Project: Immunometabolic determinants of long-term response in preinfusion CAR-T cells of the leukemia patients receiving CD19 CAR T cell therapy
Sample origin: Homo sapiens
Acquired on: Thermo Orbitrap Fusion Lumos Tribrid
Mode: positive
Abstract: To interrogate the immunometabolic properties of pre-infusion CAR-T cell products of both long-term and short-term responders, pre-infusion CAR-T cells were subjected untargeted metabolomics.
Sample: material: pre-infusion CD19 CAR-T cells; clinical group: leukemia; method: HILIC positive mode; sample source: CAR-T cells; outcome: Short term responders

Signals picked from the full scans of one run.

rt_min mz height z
1.26 202.108 4.3e5 -
1.26 228.232 3.7e5 -
1.26 137.096 2.5e5 -
1.26 396.347 2.4e5 -
1.26 182.154 2.2e5 -
1.26 156.138 2.0e5 -
1.26 256.264 2.0e5 -
1.26 353.325 2.0e5 -
1.26 336.202 1.9e5 -
1.26 253.118 1.8e5 -
1.26 339.345 1.6e5 -
1.26 165.091 1.6e5 -
1.26 228.160 1.6e5 -
1.26 149.096 1.5e5 -
1.26 151.123 1.4e5 -
1.26 340.284 1.4e5 -
1.26 129.077 1.4e5 -
1.26 392.228 1.4e5 -
1.26 220.170 1.3e5 -
1.26 242.175 1.3e5 -
1.26 214.180 1.3e5 -
1.26 134.096 1.3e5 -
1.26 121.084 1.3e5 -
1.26 255.159 1.3e5 -
1.26 253.144 1.2e5 -
1.26 332.170 1.2e5 -
1.26 254.175 1.2e5 -
1.26 185.129 1.1e5 -
1.26 192.102 1.1e5 -
1.26 207.138 1.0e5 -
1.26 165.102 9.9e4 -
1.27 136.087 3.4e5 -
1.27 137.082 2.5e5 -
1.27 270.145 2.0e5 -
1.27 177.113 1.8e5 -
1.27 138.102 1.6e5 -
1.27 121.076 1.3e5 -
1.27 180.138 1.0e5 -
1.27 334.186 9.0e4 -
1.28 183.102 1.9e5 -
1.28 181.134 1.1e5 -
1.29 189.123 9.1e4 -
1.30 151.975 1.2e5 -
1.31 108.081 2.8e5 -
1.31 139.112 1.4e5 -
1.31 209.117 1.2e5 -
1.31 140.107 1.1e5 -
1.31 194.005 1.0e5 -
1.31 223.169 9.1e4 -
1.31 158.096 9.1e4 -
1.31 169.002 9.0e4 -
1.31 272.149 8.9e4 -
1.31 327.180 8.6e4 -
1.32 304.176 1.2e5 -
1.32 128.082 1.1e5 -
1.32 316.176 1.0e5 -
1.32 126.136 1.0e5 -
1.32 211.011 9.3e4 -
1.32 94.065 1.8e5 -
1.33 74.099 2.9e5 -
1.33 368.316 1.8e5 -
1.35 99.092 4.0e5 -
1.35 288.181 9.6e4 -
1.36 150.091 2.0e5 -
1.36 234.149 1.3e5 -
1.36 237.149 1.2e5 -
1.36 186.149 1.0e5 -
1.36 137.046 9.0e4 -
1.36 279.232 8.6e4 -
1.37 81.045 9.9e5 -
1.37 110.071 9.0e5 -
1.37 101.071 8.9e5 -
1.37 140.082 6.1e5 -
1.37 122.071 6.1e5 -
1.37 151.097 4.9e5 -
1.37 112.087 4.7e5 -
1.37 149.082 4.0e5 -
1.37 126.103 3.8e5 -
1.37 165.113 3.4e5 -
1.37 138.102 2.6e5 -
1.37 190.109 2.5e5 -
1.37 176.093 2.4e5 -
1.37 101.035 2.4e5 -
1.37 161.082 2.3e5 -
1.37 192.124 2.3e5 -
1.37 204.124 2.2e5 -
1.37 178.109 2.2e5 -
1.37 217.120 1.9e5 -
1.37 177.113 1.6e5 -
1.37 134.071 1.4e5 -
1.37 71.060 1.3e5 -
1.37 158.092 1.2e5 -
1.37 397.963 1.2e5 -
1.37 142.098 1.1e5 -
1.37 167.093 1.1e5 -
1.37 82.065 9.9e4 -
1.37 100.051 9.5e4 -
1.37 230.139 8.9e4 -
1.37 334.186 8.7e4 -
1.38 113.107 1.0e6 -
1.38 101.079 1.5e5 -
1.40 105.070 1.3e5 -
1.40 269.138 1.1e5 -
1.40 278.175 1.1e5 -
1.40 180.138 1.0e5 -
1.40 111.044 8.6e4 -
1.41 269.100 2.3e5 -
1.41 212.128 1.9e5 -
1.41 295.191 1.2e5 -
1.41 332.170 1.1e5 -
1.41 197.117 9.7e4 -
1.41 126.091 8.9e4 -
1.42 86.060 4.4e5 -
1.42 276.196 2.6e5 -
1.42 257.127 1.5e5 -
1.42 169.170 1.3e5 -
1.42 200.128 1.0e5 -
1.42 300.181 8.8e4 -
1.42 156.102 8.5e4 -
1.42 75.100 8.5e5 -
1.42 72.044 1.2e5 -
1.44 178.285 2.7e5 -
1.44 114.055 9.0e4 -
1.45 125.060 1.4e5 -
1.45 80.024 1.0e5 -
1.45 253.165 8.7e4 -
1.46 195.102 1.1e5 -
1.46 84.064 9.9e4 -
1.46 537.880 9.5e4 -
1.47 140.082 4.8e5 -
1.47 122.071 3.5e5 -
1.47 359.125 8.5e4 -
1.48 181.122 1.6e5 -
1.48 352.142 1.3e5 -
1.48 201.976 1.2e5 -
1.48 179.093 1.1e5 -
1.48 294.206 1.1e5 -
1.48 175.087 8.9e4 -
1.49 151.075 8.6e4 -
1.50 785.587 1.4e5 -
1.50 217.105 1.1e5 -
1.50 284.179 1.1e5 -
1.50 251.128 1.1e5 -
1.50 734.568 1.0e5 -
1.50 180.175 8.6e4 -
1.50 144.077 4.5e5 -
1.50 394.154 1.4e5 -
1.50 157.975 1.4e5 -
1.50 594.377 9.2e4 -
1.50 424.364 9.0e4 -
1.51 244.191 9.4e5 -
1.51 196.126 2.4e5 -
1.51 121.101 2.4e5 -
1.51 250.988 2.1e5 -
1.51 240.152 1.8e5 -
1.51 239.093 1.6e5 -
1.51 272.222 1.1e5 -
1.51 269.175 1.1e5 -
1.51 135.117 9.6e4 -
1.51 280.263 9.5e4 -
1.51 208.097 9.3e4 -
1.52 198.185 2.1e5 -
1.52 212.149 1.1e5 -
1.52 332.171 9.8e4 -
1.52 157.170 9.4e4 -
1.52 155.070 9.3e4 -
1.52 496.340 9.0e4 -
1.53 113.107 9.0e5 -
1.53 181.086 9.4e4 -
1.54 131.162 8.1e5 -
1.54 275.095 1.6e5 -
1.54 301.205 9.1e4 -
1.55 258.206 1.9e5 -
1.55 245.194 1.4e5 -
1.55 327.008 1.2e5 -
1.55 84.044 9.9e4 -
1.55 241.144 9.5e4 -
1.55 119.060 9.3e4 -
1.55 159.157 8.6e4 -
1.56 256.155 8.8e4 -
1.57 152.071 2.5e5 -
1.57 289.007 1.3e5 -
1.58 131.162 9.0e5 -
1.58 216.134 2.0e5 -
1.58 101.060 1.5e5 -
1.58 242.212 1.0e5 -
1.58 99.055 1.0e6 -
1.58 139.123 8.0e5 -
1.60 84.056 9.8e4 -
1.60 329.005 9.6e4 -
1.60 332.207 9.2e4 -
1.63 110.071 8.1e5 -
1.63 140.082 5.9e5 -
1.63 163.098 4.9e5 -
1.63 112.087 3.4e5 -
1.63 149.082 3.4e5 -
1.63 136.087 2.8e5 -
1.63 202.108 2.6e5 -
1.63 101.035 2.5e5 -
1.63 137.082 2.2e5 -
1.63 76.039 2.1e5 -
1.63 190.109 2.0e5 -
1.63 138.103 1.9e5 -
1.63 126.103 1.8e5 -
1.63 176.093 1.6e5 -
1.63 165.113 1.6e5 -
1.63 178.109 1.5e5 -
1.63 153.114 1.4e5 -
1.63 167.093 1.3e5 -
1.63 229.119 1.3e5 -
1.63 204.124 1.2e5 -
1.63 107.060 1.1e5 -
1.63 128.082 1.1e5 -
1.63 300.181 9.9e4 -
1.63 294.101 9.7e4 -
1.63 100.039 9.2e4 -
1.64 122.071 4.9e5 -
1.64 161.082 2.3e5 -
1.64 179.093 1.7e5 -
1.64 96.056 1.3e5 -
1.64 166.097 1.2e5 -
1.64 120.056 1.1e5 -
1.64 125.082 1.1e5 -
1.64 177.113 1.1e5 -
1.64 184.170 1.0e5 -
1.64 216.124 9.1e4 -
1.65 230.175 2.4e5 -
1.66 212.165 4.8e5 -
1.66 360.202 9.4e4 -
1.66 269.175 8.9e4 -
1.67 197.117 1.0e5 -
1.67 79.042 9.0e4 -
1.67 324.202 8.6e4 -
1.67 724.527 8.5e4 -
1.68 113.107 8.6e5 -
1.68 114.091 8.4e5 -
1.68 270.279 9.2e4 -
1.69 131.162 7.5e5 -
1.69 250.025 4.7e5 -
1.69 663.454 3.1e5 -
1.69 345.216 1.6e5 -
1.69 113.060 1.4e5 -
1.69 122.100 1.2e5 -
1.69 330.264 1.2e5 -
1.69 348.202 1.2e5 -
1.69 246.243 1.0e5 -
1.69 153.102 1.0e5 -
1.69 156.102 1.0e5 -
1.69 200.128 9.7e4 -
1.69 207.159 8.9e4 -
1.69 95.049 8.9e4 -
1.69 594.377 8.7e4 -
1.69 159.157 8.6e4 -
1.70 139.075 2.3e5 -
1.70 208.999 1.8e5 -
1.70 580.361 9.0e4 -
1.70 361.961 8.7e4 -
1.71 206.139 5.3e5 -
1.71 210.009 2.7e5 -
1.71 290.160 2.0e5 -
1.71 179.107 1.7e5 -
1.71 272.186 1.3e5 -
1.71 311.185 1.3e5 -
1.71 209.154 1.2e5 -
1.71 280.263 1.2e5 -
1.71 412.342 1.2e5 -
1.71 111.044 1.0e5 -
1.71 255.159 9.9e4 -
1.71 525.375 9.5e4 -
1.71 218.092 8.7e4 -
1.72 124.052 7.2e5 -
1.72 111.080 2.3e5 -
1.72 153.091 2.2e5 -
1.72 223.133 1.4e5 -
1.72 240.196 1.1e5 -
1.72 177.127 1.1e5 -
1.72 127.075 1.0e5 -
1.72 281.175 9.7e4 -
1.72 207.138 9.6e4 -
1.73 198.149 4.9e5 -
1.73 249.149 9.9e4 -
1.73 269.211 9.8e4 -
1.73 226.144 9.1e4 -
1.73 171.102 8.8e4 -
1.74 239.128 1.1e5 -
1.74 341.196 9.8e4 -
1.74 251.128 8.8e4 -
1.75 75.093 1.0e5 -
1.76 285.229 2.2e5 -
1.76 142.097 1.9e5 -
1.76 168.102 1.5e5 -
1.76 310.132 8.6e4 -
1.77 265.144 9.8e4 -
1.78 267.159 1.7e5 -
1.78 288.181 8.9e4 -
1.78 115.095 8.5e4 -
1.79 178.286 2.6e5 -
1.79 186.112 1.4e5 -
1.79 155.107 1.4e5 -
1.79 244.155 1.3e5 -
1.79 202.089 1.0e5 -
1.79 158.096 8.8e4 -
1.79 258.170 8.5e4 -
1.79 189.123 8.5e4 -
1.80 113.107 8.7e5 -
1.80 254.018 2.4e5 -
1.80 167.107 1.9e5 -
1.80 126.102 1.5e5 -
1.80 346.222 1.2e5 -
1.80 114.055 1.2e5 -
1.80 142.086 1.0e5 -
1.80 309.170 9.7e4 -
1.80 355.952 8.7e4 -
1.81 102.091 3.7e5 -
1.81 230.004 1.9e5 -
1.81 272.149 1.2e5 -
1.81 286.165 9.6e4 -
1.81 216.123 9.1e4 -
1.82 115.086 7.5e5 -
1.82 141.091 1.5e5 -
1.82 193.006 9.9e4 -
1.83 253.020 8.2e5 -
1.83 136.112 3.1e5 -
1.83 438.990 1.1e5 -
1.83 241.144 9.6e4 -
1.83 263.094 9.0e4 -
1.83 153.139 8.8e4 -
1.84 83.060 1.1e6 -
1.84 152.057 9.9e4 -
1.84 329.005 9.1e4 -
1.86 117.102 1.9e5 -
1.86 345.231 1.3e5 -
1.86 208.021 1.3e5 -
1.86 223.926 1.1e5 -
1.86 106.065 9.2e4 -
1.86 373.963 9.2e4 -
1.87 260.149 9.3e4 -
1.88 98.096 1.5e5 -
1.89 113.107 9.1e5 -
1.89 115.087 8.3e5 -
1.89 216.159 1.4e5 -
1.89 93.070 1.1e5 -
1.89 214.988 1.1e5 -
1.89 316.321 1.0e5 -
1.89 137.059 8.8e4 -
1.90 416.205 1.7e5 -
1.90 211.997 1.3e5 -
1.90 100.039 9.5e4 -
1.92 110.071 8.2e5 -
1.92 122.071 4.9e5 -
1.92 137.082 2.2e5 -
1.92 153.114 1.7e5 -
1.92 76.039 1.4e5 -
1.92 161.082 1.1e5 -
1.92 251.128 9.3e4 -
1.93 114.091 8.8e5 -
1.93 217.105 1.3e5 -
1.93 294.101 1.3e5 -
1.95 371.228 1.3e5 -
1.95 182.165 9.1e4 -
1.96 113.107 8.1e5 -
1.96 388.254 7.3e5 1
1.97 178.284 2.7e5 -
1.97 180.982 1.3e5 -
1.98 110.071 7.7e5 -
1.98 115.050 3.9e5 -
1.98 112.087 3.7e5 -
1.98 125.071 3.4e5 -
1.98 165.113 2.0e5 -
1.98 119.081 1.9e5 -
1.98 285.971 1.3e5 -
1.98 396.979 1.0e5 -
1.98 126.055 8.6e4 -
1.99 115.087 9.7e5 -
1.99 415.202 6.5e5 -
1.99 178.986 3.0e5 -
1.99 202.180 1.6e5 -
1.99 122.100 1.6e5 -
1.99 190.144 1.3e5 -
1.99 211.011 1.1e5 -
1.99 360.202 1.1e5 -
1.99 161.096 1.1e5 -
1.99 240.196 1.0e5 -
1.99 374.218 9.6e4 -
1.99 246.110 9.2e4 -
1.99 185.092 8.6e4 -
2.00 254.024 1.2e5 -
2.00 156.102 9.3e4 -
2.00 150.103 9.2e4 -
2.01 110.071 9.1e5 -
2.01 125.090 8.3e5 -
2.01 140.082 8.0e5 -
2.01 163.098 7.7e5 -
2.01 101.035 3.0e5 -
2.01 76.039 2.9e5 -
2.01 86.084 2.9e5 -
2.01 179.093 2.2e5 -
2.01 96.068 1.8e5 -
2.01 96.056 1.6e5 -
2.01 84.056 1.4e5 -
